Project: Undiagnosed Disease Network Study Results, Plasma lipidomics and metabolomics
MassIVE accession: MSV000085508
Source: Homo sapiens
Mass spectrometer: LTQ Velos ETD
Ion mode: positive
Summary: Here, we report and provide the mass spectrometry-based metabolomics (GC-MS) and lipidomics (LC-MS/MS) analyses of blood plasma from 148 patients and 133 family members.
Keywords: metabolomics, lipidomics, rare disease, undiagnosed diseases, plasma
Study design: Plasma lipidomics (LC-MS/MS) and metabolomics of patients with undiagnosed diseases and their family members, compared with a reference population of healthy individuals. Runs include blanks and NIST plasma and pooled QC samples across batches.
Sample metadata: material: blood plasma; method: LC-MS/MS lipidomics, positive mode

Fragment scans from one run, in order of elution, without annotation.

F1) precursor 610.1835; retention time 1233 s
moz <- c(355.0707, 221.0848, 285.0100, 281.0515, 299.0623, 149.0451, 400.9854, 415.0374, 239.0954, 266.9996, 418.9960, 344.9774, 147.0659)
i <- c(100, 30, 23, 17, 14, 14, 14, 10, 10, 8, 5, 4, 3)

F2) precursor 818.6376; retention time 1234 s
moz <- c(760.7160, 184.0679, 759.6609, 504.5084, 677.0076, 552.4199, 677.6548, 505.5151, 506.5026, 666.2473, 675.8230, 758.6411)
i <- c(100, 52, 32, 11, 10, 8, 6, 5, 5, 4, 3, 3)

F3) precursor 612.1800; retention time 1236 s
moz <- c(357.0685, 355.0707, 356.0715, 221.0847, 149.0452, 285.0102, 402.9831, 287.0072, 281.0518, 417.0357, 223.0811, 283.0485, 299.0620, 239.0952)
i <- c(100, 63, 38, 34, 23, 23, 18, 18, 16, 15, 15, 15, 13, 13)

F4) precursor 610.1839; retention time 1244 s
moz <- c(355.0706, 221.0847, 285.0100, 281.0515, 299.0622, 149.0451, 400.9856, 415.0374, 239.0952, 266.9995, 418.9961, 344.9774, 147.0661)
i <- c(100, 30, 23, 18, 15, 14, 14, 11, 11, 9, 5, 5, 3)

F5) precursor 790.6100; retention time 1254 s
moz <- c(184.0738, 186.0780, 185.0774, 187.0815, 125.0000)
i <- c(100, 40, 39, 8, 4)

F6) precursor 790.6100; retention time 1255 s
moz <- c(184.0596, 185.0428, 186.0541, 187.0162)
i <- c(100, 40, 37, 8)

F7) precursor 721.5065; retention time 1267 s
moz <- c(184.0735, 280.2999, 185.0769, 281.3030, 551.3240, 495.2639, 186.0781, 607.3794, 408.0222, 525.7937, 206.8587, 691.0601, 651.2921, 121.1319)
i <- c(100, 27, 20, 12, 9, 6, 5, 5, 4, 4, 4, 4, 4, 4)

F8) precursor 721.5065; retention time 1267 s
moz <- c(184.0599, 597.6090, 185.0885, 703.7415, 661.4834, 457.2626, 283.3525, 704.6978, 531.4022, 575.6796, 186.1885, 702.8228, 598.7525, 591.2684)
i <- c(100, 14, 11, 8, 7, 6, 6, 5, 5, 5, 5, 4, 4, 3)

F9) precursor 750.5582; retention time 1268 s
moz <- c(184.0736, 387.2899, 185.0772, 146.9821, 186.0779, 626.5177, 364.2610, 361.2733, 604.5388, 551.3307, 359.2575, 119.0857)
i <- c(100, 27, 26, 14, 9, 8, 7, 6, 5, 3, 3, 3)

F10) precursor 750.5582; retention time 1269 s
moz <- c(184.0384, 364.2436, 625.5616, 626.5734, 390.2617, 732.5898, 387.1893, 392.3050, 663.4818, 185.0810, 706.5180, 707.5986, 609.6069, 651.5238)
i <- c(100, 94, 88, 73, 45, 33, 30, 25, 24, 17, 15, 12, 11, 9)

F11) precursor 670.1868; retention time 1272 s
moz <- c(341.0186, 359.0291, 355.0708, 221.0849, 429.0894, 149.0452, 225.0435, 285.0102, 400.9857, 281.0516, 239.0954, 299.0623, 266.9996, 475.0038)
i <- c(100, 92, 69, 43, 39, 31, 30, 20, 17, 16, 14, 14, 8, 7)

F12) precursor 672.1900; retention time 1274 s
moz <- c(343.0163, 341.0180, 361.0269, 359.0291, 221.0847, 357.0682, 149.0451, 342.0185, 355.0702, 225.0435, 360.0294, 431.0881, 356.0710, 285.0097)
i <- c(100, 98, 87, 86, 65, 63, 61, 55, 53, 48, 44, 38, 30, 26)

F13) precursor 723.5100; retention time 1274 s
moz <- c(625.5170, 603.5353, 184.0743, 120.9661, 146.9820, 186.0772, 185.0767, 599.4887, 634.0589, 496.7509, 720.0289, 220.9577, 274.2477, 646.9012)
i <- c(100, 83, 23, 17, 15, 10, 8, 7, 6, 6, 6, 6, 6, 6)

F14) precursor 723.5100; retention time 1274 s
moz <- c(625.5779, 705.5906, 599.6334, 664.5213, 603.6275, 663.5657, 706.5216, 598.6244)
i <- c(100, 16, 15, 14, 9, 9, 5, 4)

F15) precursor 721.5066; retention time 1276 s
moz <- c(184.0736, 185.0772, 186.0780)
i <- c(100, 25, 14)

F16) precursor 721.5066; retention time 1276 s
moz <- c(184.0826, 185.0806, 186.1180, 283.2960, 703.5953, 663.4764, 597.5521, 662.0094, 480.3627, 607.4714, 574.6443, 591.4383)
i <- c(100, 28, 13, 6, 6, 4, 4, 3, 3, 3, 3, 3)

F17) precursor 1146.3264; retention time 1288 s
moz <- c(1112.1989, 429.1162, 430.1143, 504.2121, 1110.5690, 651.9826, 1086.3992, 355.2722, 1087.7083, 834.7139, 1130.0378, 1059.8837, 325.0903, 1128.9650)
i <- c(100, 23, 22, 21, 16, 14, 13, 13, 13, 12, 12, 10, 9, 8)

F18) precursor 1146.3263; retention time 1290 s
moz <- c(1111.1011, 355.0249, 429.1530, 834.6749, 1127.9343, 503.0378, 445.1951, 1101.8132, 371.1551, 880.4098, 1086.8190, 773.3172, 1109.9436, 930.7174)
i <- c(100, 24, 20, 16, 15, 12, 11, 11, 10, 7, 7, 7, 7, 6)

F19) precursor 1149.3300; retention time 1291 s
moz <- c(1114.2418, 1112.9850, 1089.7394, 430.1256, 355.0979, 429.1392, 357.1023, 837.6673, 431.1727, 803.5613, 446.1002, 795.7827, 1021.9225, 661.3805)
i <- c(100, 50, 38, 34, 28, 27, 20, 18, 18, 17, 17, 15, 14, 14)

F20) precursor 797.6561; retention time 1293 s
moz <- c(184.0568, 779.7314, 185.0786, 737.5881, 738.6221, 755.6769)
i <- c(100, 15, 7, 5, 4, 4)

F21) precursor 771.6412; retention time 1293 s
moz <- c(184.0253, 711.5835, 753.6462, 712.5732)
i <- c(100, 15, 12, 4)

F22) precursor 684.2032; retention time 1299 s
moz <- c(341.0188, 359.0293, 355.0711, 221.0850, 429.0897, 149.0453, 225.0436, 285.0103, 281.0518, 239.0955, 400.9858, 299.0625, 266.9999, 475.0045)
i <- c(100, 85, 72, 47, 44, 31, 30, 21, 18, 17, 16, 14, 8, 8)

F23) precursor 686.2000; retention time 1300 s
moz <- c(343.0163, 341.0184, 361.0269, 359.0291, 357.0686, 221.0849, 355.0708, 149.0452, 342.0188, 360.0295, 225.0436, 431.0881, 356.0716, 429.0894)
i <- c(100, 94, 89, 83, 75, 74, 71, 62, 62, 54, 52, 51, 42, 30)

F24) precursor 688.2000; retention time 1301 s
moz <- c(343.0162, 361.0271, 357.0682, 149.0451, 341.0182, 342.0180, 344.0158, 362.0272, 221.0846, 431.0881, 345.0143, 363.0242, 360.0292, 359.0326)
i <- c(100, 90, 74, 46, 42, 42, 41, 41, 40, 38, 37, 36, 36, 36)

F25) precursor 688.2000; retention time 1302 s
moz <- c(431.0609, 433.0586, 432.0880, 430.1069, 357.0482, 343.0057, 429.1147, 359.0596, 358.0625, 356.0717, 355.0942, 345.0211, 342.0298, 344.0884)
i <- c(100, 85, 62, 25, 20, 14, 13, 10, 9, 7, 6, 5, 5, 5)

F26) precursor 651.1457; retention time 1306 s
moz <- c(221.0668, 489.0729, 429.1729, 608.6694, 355.1583, 633.4963, 591.2836, 632.8323, 563.1278, 634.4270, 281.1091, 595.3948, 395.4696, 415.1303)
i <- c(100, 61, 61, 54, 48, 45, 33, 26, 20, 19, 17, 14, 13, 12)

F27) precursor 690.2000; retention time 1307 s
moz <- c(345.0136, 363.0243, 343.0158, 361.0272, 362.0268, 359.0658, 344.0165, 357.0675, 358.0682, 149.0450, 223.0807, 433.0854, 151.0417, 346.0140)
i <- c(100, 85, 81, 72, 70, 66, 66, 58, 54, 53, 52, 51, 39, 37)

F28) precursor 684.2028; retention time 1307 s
moz <- c(341.0184, 359.0290, 355.0706, 221.0848, 429.0892, 225.0434, 149.0451, 285.0101, 281.0515, 400.9855, 239.0953, 299.0624, 266.9993, 207.0328)
i <- c(100, 89, 73, 45, 42, 32, 32, 20, 19, 17, 17, 15, 8, 8)

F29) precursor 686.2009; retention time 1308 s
moz <- c(343.0158, 361.0270, 341.0183, 359.0293, 357.0685, 221.0848, 355.0710, 149.0452, 431.0886, 360.0292, 225.0433, 342.0184, 356.0713, 239.0955)
i <- c(100, 83, 79, 73, 66, 61, 59, 53, 51, 48, 45, 40, 39, 26)

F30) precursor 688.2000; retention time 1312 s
moz <- c(343.0161, 361.0267, 357.0679, 149.0450, 345.0145, 362.0265, 221.0850, 431.0872, 341.0182, 363.0241, 223.0809, 344.0159, 433.0854, 342.0173)
i <- c(100, 89, 65, 47, 46, 44, 44, 38, 37, 37, 37, 36, 32, 31)

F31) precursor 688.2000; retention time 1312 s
moz <- c(431.1038, 433.1270, 432.1127, 430.1735, 357.0914, 429.1469, 343.1198, 358.1430, 359.1451, 671.3618, 345.0772, 356.1260, 355.1418, 341.0721)
i <- c(100, 97, 60, 28, 25, 15, 14, 12, 12, 7, 7, 6, 5, 5)

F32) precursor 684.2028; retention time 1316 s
moz <- c(341.0186, 359.0292, 355.0709, 221.0849, 429.0895, 225.0436, 149.0452, 285.0103, 281.0516, 239.0954, 400.9854, 299.0627, 207.0328, 475.0035)
i <- c(100, 89, 73, 49, 43, 32, 30, 21, 19, 17, 15, 15, 8, 8)

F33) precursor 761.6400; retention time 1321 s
moz <- c(184.0401, 185.0470, 743.6994, 186.0448, 761.6485, 743.0282)
i <- c(100, 29, 15, 12, 6, 4)

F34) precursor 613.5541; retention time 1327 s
moz <- c(269.2426, 309.2616, 203.1592, 287.2001, 381.4014, 271.2626, 283.3205, 185.1805, 327.4016, 157.1478, 171.1113, 199.2144, 291.3543, 595.4714)
i <- c(100, 30, 27, 22, 14, 13, 11, 10, 10, 9, 9, 9, 8, 8)

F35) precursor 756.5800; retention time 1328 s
moz <- c(615.5629, 614.5570, 697.5157, 613.5554, 331.2843, 330.2803, 184.0736, 756.5799, 551.5394, 657.5953, 332.2843, 264.2715)
i <- c(100, 13, 12, 10, 8, 7, 7, 6, 5, 4, 3, 3)

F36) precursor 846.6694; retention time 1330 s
moz <- c(788.6522, 787.5794, 816.6217, 828.6300, 184.1235, 661.6592, 829.6425, 807.5177)
i <- c(100, 58, 8, 5, 4, 4, 4, 3)

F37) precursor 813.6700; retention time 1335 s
moz <- c(184.0515, 185.0763, 795.7516, 794.7738, 186.0506)
i <- c(100, 22, 17, 14, 5)

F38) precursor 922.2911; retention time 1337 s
moz <- c(355.0707, 341.0184, 285.0099, 359.0291, 281.0514, 299.0623, 266.9997, 149.0452, 429.0902, 225.0434, 223.0639, 371.1024, 415.0345, 221.0835)
i <- c(100, 38, 35, 34, 27, 23, 15, 11, 11, 9, 9, 5, 4, 3)

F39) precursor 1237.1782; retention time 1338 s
moz <- c(1189.1036, 1131.0350, 1203.1968, 1221.1211, 1115.1198, 1101.0817, 1220.4463, 1205.0713, 1188.4819, 1130.1785, 1202.0964, 831.0765, 832.0569, 1114.4606)
i <- c(100, 56, 51, 41, 32, 25, 25, 19, 16, 10, 8, 8, 6, 6)

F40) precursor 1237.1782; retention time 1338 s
moz <- c(1188.2083, 1219.9991, 1130.0978, 1202.0381, 1100.0813, 1114.0950, 1204.2393, 831.1616, 1129.0570, 1203.5718, 1187.1864, 1099.2802, 1026.0234, 1113.1232)
i <- c(100, 58, 54, 51, 28, 26, 21, 19, 9, 9, 9, 5, 5, 4)

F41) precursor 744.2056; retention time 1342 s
moz <- c(281.0515, 299.0622, 341.0184, 149.0451, 359.0290, 415.0374, 221.0847, 355.0706, 225.0433, 344.9771, 239.0954, 285.0099, 326.9662, 147.0658)
i <- c(100, 83, 71, 69, 64, 56, 47, 42, 31, 20, 16, 15, 15, 14)

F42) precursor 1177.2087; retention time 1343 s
moz <- c(1129.0256, 1161.0350, 1145.2192, 1041.2404, 1055.1161, 1160.0291, 953.0371, 1071.1869, 1143.2007, 1040.5780, 966.8781, 1054.1299, 1144.1675)
i <- c(100, 46, 24, 23, 20, 13, 7, 7, 6, 5, 5, 5, 5)

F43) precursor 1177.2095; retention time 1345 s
moz <- c(1128.3895, 1160.2487, 1127.7841, 1144.3276, 1142.3085, 1040.2289, 1070.1589, 1143.6301, 1054.4768, 966.1898, 1158.8901, 1039.5513, 1141.2417, 1159.5022)
i <- c(100, 68, 63, 41, 30, 30, 20, 19, 18, 16, 16, 14, 11, 11)

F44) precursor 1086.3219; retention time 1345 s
moz <- c(1038.2273, 355.0327, 429.0873, 1037.4044, 503.0948, 504.1751, 430.0743, 1071.1849, 1052.3118, 356.0168, 281.0346, 578.1506, 445.2070, 371.1351)
i <- c(100, 49, 38, 34, 31, 28, 26, 17, 14, 14, 12, 12, 11, 9)

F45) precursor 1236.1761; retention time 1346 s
moz <- c(1188.9946, 1221.0098, 1101.1068, 1205.1487, 1203.1890, 1115.1208, 1130.9691, 1027.0510, 1100.1769, 1219.8324, 1201.9072, 1117.1376, 1204.4730, 1202.5558)
i <- c(100, 88, 58, 32, 30, 26, 12, 10, 8, 7, 6, 5, 5, 4)

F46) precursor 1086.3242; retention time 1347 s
moz <- c(1037.2111, 355.0298, 429.1686, 1069.0903, 503.0818, 1036.3988, 1053.2256, 1051.2506, 1070.2657, 982.1450, 577.1625, 281.1566, 341.0255, 371.0093)
i <- c(100, 71, 56, 52, 52, 42, 36, 36, 34, 32, 21, 20, 20, 17)

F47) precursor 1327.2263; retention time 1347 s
moz <- c(1277.3044, 1189.1654, 1292.7413, 1221.2899, 1203.2739, 1276.5503, 1293.4316, 1115.2189, 1220.3260, 1101.1475, 1205.2937, 1310.9043, 1114.4980, 1187.6655)
i <- c(100, 56, 45, 34, 28, 25, 22, 19, 19, 14, 12, 10, 9, 9)

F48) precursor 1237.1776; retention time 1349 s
moz <- c(1188.2411, 1220.2343, 1100.3014, 1204.1199, 1202.2610, 1114.2866, 1219.2284, 1130.2086, 1201.2020, 1113.5269, 1221.3513, 1099.4988, 1026.2148, 825.1349)
i <- c(100, 74, 38, 37, 28, 22, 12, 9, 7, 6, 5, 5, 5, 4)

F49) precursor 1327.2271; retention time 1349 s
moz <- c(1276.3729, 1188.3516, 1292.2174, 1220.2714, 1204.2852, 1201.9877, 1219.4164, 1100.1309, 1187.4662, 1275.7312, 1309.9443, 1291.4473, 1114.2788, 1283.2084)
i <- c(100, 59, 49, 34, 28, 26, 23, 23, 21, 21, 19, 18, 12, 11)

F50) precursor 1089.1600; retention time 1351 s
moz <- c(1072.2067, 1056.0719, 1071.4821, 968.1337)
i <- c(100, 88, 22, 6)

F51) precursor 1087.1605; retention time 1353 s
moz <- c(1071.1393, 1055.0333, 1070.4874, 967.1157, 1072.1448)
i <- c(100, 88, 24, 8, 4)

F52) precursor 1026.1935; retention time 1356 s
moz <- c(728.9242, 149.0450, 221.0848, 594.9377, 534.9707, 654.9042, 460.9519, 400.9854, 742.9763, 668.9574, 225.0435, 239.0953, 608.9888, 281.0511)
i <- c(100, 71, 47, 46, 32, 32, 29, 26, 24, 19, 18, 18, 16, 15)

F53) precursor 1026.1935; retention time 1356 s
moz <- c(993.1478, 1009.1026, 905.1169)
i <- c(100, 25, 17)

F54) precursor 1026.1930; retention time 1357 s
moz <- c(730.9223, 149.0449, 221.0844, 596.9378, 656.9037, 729.9177, 460.9504, 595.9347, 147.0659, 225.0435, 281.0509, 536.9681, 594.9402, 728.9231)
i <- c(100, 78, 51, 31, 26, 24, 22, 19, 19, 18, 18, 17, 17, 17)

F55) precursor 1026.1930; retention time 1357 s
moz <- c(995.1910, 1011.0816, 994.5410, 907.0886)
i <- c(100, 32, 19, 15)

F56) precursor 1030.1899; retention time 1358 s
moz <- c(997.1970, 1013.2006, 996.5468, 909.0965, 1012.5013, 908.1770, 995.7551)
i <- c(100, 26, 17, 15, 7, 4, 3)

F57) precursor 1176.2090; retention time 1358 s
moz <- c(1142.2992, 1128.1252, 1160.1658, 1040.1780, 1141.5859, 1144.2305, 1159.2566, 1054.2278, 966.2689, 1039.2174, 1143.3073, 952.1732)
i <- c(100, 63, 47, 36, 27, 16, 12, 10, 7, 7, 4, 3)

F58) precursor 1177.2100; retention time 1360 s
moz <- c(1144.3223, 1130.3079, 1162.2788, 792.9420, 1143.6511, 1042.2352, 884.3964, 1146.4030, 1055.9736, 1161.5614, 1129.3799, 1145.7350, 1041.4402, 1149.2463)
i <- c(100, 61, 44, 35, 29, 29, 15, 14, 14, 11, 8, 7, 7, 6)

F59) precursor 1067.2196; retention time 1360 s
moz <- c(979.1136, 1049.8685, 1007.8336, 1031.5698, 1008.8729, 795.9370, 1006.8739, 1048.8322, 981.5170, 977.9948, 797.8120, 1037.2882, 905.2116, 819.6113)
i <- c(100, 82, 44, 37, 35, 33, 31, 31, 30, 21, 21, 20, 19, 18)

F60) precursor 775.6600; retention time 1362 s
moz <- c(184.0262, 185.0132, 756.6855, 757.6938, 186.0507)
i <- c(100, 20, 14, 10, 5)

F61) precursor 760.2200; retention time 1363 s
moz <- c(281.0514, 149.0451, 299.0622, 221.0847, 341.0182, 359.0290, 417.0357, 283.0488, 343.0160, 415.0373, 225.0434, 282.0518, 361.0266, 301.0594)
i <- c(100, 97, 82, 63, 55, 54, 48, 45, 41, 40, 39, 37, 36, 36)

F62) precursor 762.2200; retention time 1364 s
moz <- c(149.0451, 283.0487, 301.0593, 281.0511, 343.0157, 282.0520, 417.0355, 299.0622, 221.0846, 361.0268, 357.0684, 300.0629, 341.0179, 223.0809)
i <- c(100, 81, 74, 65, 62, 59, 57, 57, 54, 54, 43, 40, 35, 35)

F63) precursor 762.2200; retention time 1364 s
moz <- c(505.0984, 507.0911, 283.0461, 506.0873, 281.0519, 431.0915, 282.0373, 432.0638, 433.0831, 284.0225, 504.1511, 430.0898, 301.0489, 285.1369)
i <- c(100, 88, 81, 76, 58, 55, 46, 32, 28, 27, 26, 23, 20, 17)

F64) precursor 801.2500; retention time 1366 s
moz <- c(184.0333, 782.6417, 185.0519, 783.6682)
i <- c(100, 17, 12, 4)

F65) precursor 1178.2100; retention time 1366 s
moz <- c(1143.1213, 1129.1302, 1041.1271, 1161.0770, 1145.1730, 1141.9779, 1071.2682, 967.1472, 1040.1001, 953.1478, 1055.4021, 966.4907, 1070.5513, 952.1534)
i <- c(100, 65, 59, 18, 14, 13, 11, 10, 9, 5, 4, 4, 4, 3)

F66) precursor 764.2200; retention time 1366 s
moz <- c(507.1382, 283.0745, 506.1346, 508.1071, 509.1005, 433.1116, 284.0460, 285.0501, 431.1122, 432.1237, 505.1433, 282.0924, 281.0645, 434.1146)
i <- c(100, 82, 59, 59, 51, 45, 44, 37, 35, 35, 35, 34, 29, 23)

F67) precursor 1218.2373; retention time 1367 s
moz <- c(819.3660, 821.7130, 806.1254, 1192.9338, 795.8314, 871.7780, 1130.4476, 898.5863, 1131.7554, 1161.0299, 832.2222, 1158.9113, 1014.9304, 1159.9465)
i <- c(100, 71, 47, 46, 42, 41, 40, 39, 35, 35, 34, 30, 26, 25)

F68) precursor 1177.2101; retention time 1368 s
moz <- c(1142.1249, 1128.0814, 1040.1909, 1160.1318, 1070.1869, 1144.1765, 966.0924, 1054.2566, 1039.2174)
i <- c(100, 46, 29, 16, 12, 11, 9, 7, 7)

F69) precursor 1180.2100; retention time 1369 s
moz <- c(1145.0010, 1131.1479, 1043.1136, 1147.0813, 1042.3923, 1163.3223, 1130.2990, 1073.1206, 1162.6495, 1170.6621, 1057.1096, 1041.3380, 1145.6636, 969.2438)
i <- c(100, 56, 27, 21, 15, 14, 6, 6, 6, 6, 5, 5, 5, 5)

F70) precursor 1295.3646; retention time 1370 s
moz <- c(1261.3280, 355.0773, 430.1482, 356.1554, 429.2229, 431.1323, 1260.3698, 505.1992, 504.2863, 503.1927, 281.1286, 445.2196, 821.8708, 578.2845)
i <- c(100, 23, 22, 20, 19, 15, 15, 13, 9, 9, 8, 8, 7, 5)

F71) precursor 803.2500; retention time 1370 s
moz <- c(184.0737, 185.0772, 186.0780, 124.9999)
i <- c(100, 27, 17, 4)

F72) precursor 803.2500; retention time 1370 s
moz <- c(184.0754, 759.6259, 185.0413, 784.7312, 186.1717, 760.6086, 785.7663, 661.6759, 679.6608, 187.2089)
i <- c(100, 36, 28, 26, 19, 16, 12, 6, 5, 3)

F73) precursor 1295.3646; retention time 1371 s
moz <- c(1260.3325, 1259.4526, 429.1403, 355.1855, 502.9835, 356.2565, 341.2175, 520.2866, 430.1759, 281.2165, 504.1970, 325.1788, 1235.9978, 372.1827)
i <- c(100, 71, 45, 41, 33, 32, 11, 11, 10, 9, 9, 8, 7, 7)

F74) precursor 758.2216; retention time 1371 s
moz <- c(281.0516, 299.0623, 341.0185, 149.0452, 359.0291, 415.0375, 221.0849, 355.0707, 225.0435, 239.0954, 429.0897, 344.9772, 147.0659, 285.0103)
i <- c(100, 86, 70, 66, 60, 60, 56, 50, 32, 18, 17, 16, 13, 13)

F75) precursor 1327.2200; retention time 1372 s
moz <- c(1276.1199, 1188.1160, 1220.1993, 1292.1565, 1114.0803, 1202.2438, 1204.0259, 1100.0494, 1219.1703, 1187.0856, 1202.9644, 1275.0869, 1099.0466, 1309.0054)
i <- c(100, 93, 74, 63, 27, 19, 17, 17, 15, 15, 12, 12, 11, 7)

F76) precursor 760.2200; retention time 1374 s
moz <- c(149.0451, 281.0514, 299.0622, 221.0843, 359.0292, 341.0177, 417.0351, 283.0484, 301.0594, 343.0170, 225.0437, 361.0269, 415.0368, 282.0524)
i <- c(100, 91, 76, 57, 52, 50, 48, 47, 47, 47, 42, 38, 37, 36)

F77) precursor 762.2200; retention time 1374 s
moz <- c(638.5853, 149.0450, 283.0486, 301.0592, 417.0343, 361.0279, 343.0164, 281.0508, 299.0624, 184.0733, 146.9821, 221.0847, 282.0525, 357.0693)
i <- c(100, 18, 16, 14, 12, 12, 12, 11, 11, 11, 11, 11, 10, 9)

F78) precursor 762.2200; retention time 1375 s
moz <- c(638.6527, 507.1514, 505.1835, 283.0363, 281.0967, 506.1476, 431.1484, 282.0766, 433.1703, 432.2008, 284.1293, 430.1964, 745.0134, 504.3304)
i <- c(100, 24, 18, 16, 12, 11, 11, 8, 8, 7, 6, 6, 4, 4)

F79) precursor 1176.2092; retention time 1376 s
moz <- c(1160.2771, 1142.2227, 1128.2628, 1070.2914, 1159.6653, 1040.1870, 1143.4077, 1144.1433, 1158.8942, 1127.4268, 1054.1545, 1141.2533, 952.1772, 966.0223)
i <- c(100, 54, 43, 26, 18, 18, 13, 13, 12, 10, 8, 7, 6, 6)

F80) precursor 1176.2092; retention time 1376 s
moz <- c(1159.1436, 1127.2352, 1141.1897, 1039.0552, 1069.2052, 1143.1326, 1053.1187, 1088.0781, 1157.7211, 1126.4929, 1139.8502, 1118.6639, 1116.8689, 824.4946)
i <- c(100, 67, 49, 29, 27, 22, 15, 9, 9, 8, 7, 7, 6, 4)

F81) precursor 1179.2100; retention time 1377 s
moz <- c(1162.0697, 1144.1709, 1130.0981, 1042.2482, 1072.2019, 1056.1321, 1091.0748, 1162.7491, 1146.1749, 1142.9454, 978.4918, 847.4078, 1041.0621, 733.1467)
i <- c(100, 74, 56, 36, 19, 16, 15, 13, 12, 11, 11, 10, 9, 9)

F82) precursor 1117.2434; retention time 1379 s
moz <- c(1011.0966, 995.1831, 1101.2739, 1069.1222, 1100.4534, 1010.4179, 994.4470, 981.1318, 1085.2164, 1083.1970, 613.7025, 631.6738, 907.1210, 630.7000)
i <- c(100, 88, 53, 46, 27, 24, 24, 23, 21, 17, 14, 13, 13, 12)

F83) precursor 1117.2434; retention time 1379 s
moz <- c(1010.1287, 994.1436, 1100.1564, 1068.3157, 630.6799, 612.6879, 1009.1116, 993.2178, 954.7662, 1082.3016, 1084.3375, 631.6454, 613.7380, 980.2833)
i <- c(100, 97, 76, 51, 40, 35, 24, 23, 19, 18, 16, 15, 13, 12)

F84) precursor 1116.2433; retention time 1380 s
moz <- c(1009.1585, 993.1039, 1099.1744, 1067.1980, 630.6100, 612.6615, 979.2083, 1098.0902, 1081.2415, 905.0798, 1083.3428, 262.3278, 954.9620, 1082.6548)
i <- c(100, 98, 88, 50, 36, 26, 25, 21, 19, 16, 13, 13, 10, 6)

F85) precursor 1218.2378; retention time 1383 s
moz <- c(1173.9517, 1161.9801, 897.6146, 806.6078, 899.6716, 878.7759, 827.9858, 1036.6853, 1201.7323, 866.5734, 742.8660, 1055.3304, 1126.7463, 1158.9414)
i <- c(100, 68, 65, 49, 46, 46, 42, 40, 40, 39, 34, 32, 31, 27)

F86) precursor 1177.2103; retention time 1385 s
moz <- c(1160.8707, 1097.9980, 1160.0487, 1142.9818, 1129.0475, 654.6712, 955.8593, 828.3148, 772.1935, 685.2495, 1055.4636, 1156.1210, 906.9944, 1069.0906)
i <- c(100, 86, 77, 76, 71, 67, 67, 55, 54, 51, 51, 51, 38, 33)

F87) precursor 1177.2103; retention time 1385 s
moz <- c(898.8544, 1088.9152, 1128.2948, 927.3535, 1087.8816, 1092.7678, 1117.9705, 877.6097, 446.1720, 895.7132, 1103.7172, 1087.1575, 830.0335, 1035.3635)
i <- c(100, 90, 79, 62, 61, 57, 55, 55, 54, 49, 49, 48, 46, 45)

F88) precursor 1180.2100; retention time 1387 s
moz <- c(835.8725, 686.4230, 837.8587, 1092.0857, 1105.3037, 311.2930, 489.5366, 869.7321, 1121.8231, 522.3704, 563.6222, 1163.0264, 1055.2494, 1039.2177)
i <- c(100, 60, 54, 54, 41, 40, 39, 32, 28, 28, 25, 24, 24, 22)

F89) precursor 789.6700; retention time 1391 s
moz <- c(184.0715, 185.0092, 770.7225, 771.7209)
i <- c(100, 17, 15, 8)

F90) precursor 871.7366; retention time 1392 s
moz <- c(688.4966, 812.5856, 813.6017, 853.5393, 689.6260, 811.8455, 633.4211, 854.6607, 839.9288, 855.6132, 835.7213, 604.5265, 842.0208, 851.9049)
i <- c(100, 71, 40, 27, 22, 16, 13, 9, 8, 7, 6, 6, 6, 5)

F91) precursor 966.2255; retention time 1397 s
moz <- c(669.9569, 149.0451, 221.0847, 595.9386, 668.9568, 535.9717, 594.9377, 225.0434, 534.9717, 460.9528, 239.0954, 281.0517, 461.9527, 147.0659)
i <- c(100, 99, 72, 49, 44, 39, 34, 32, 29, 25, 25, 23, 23, 22)
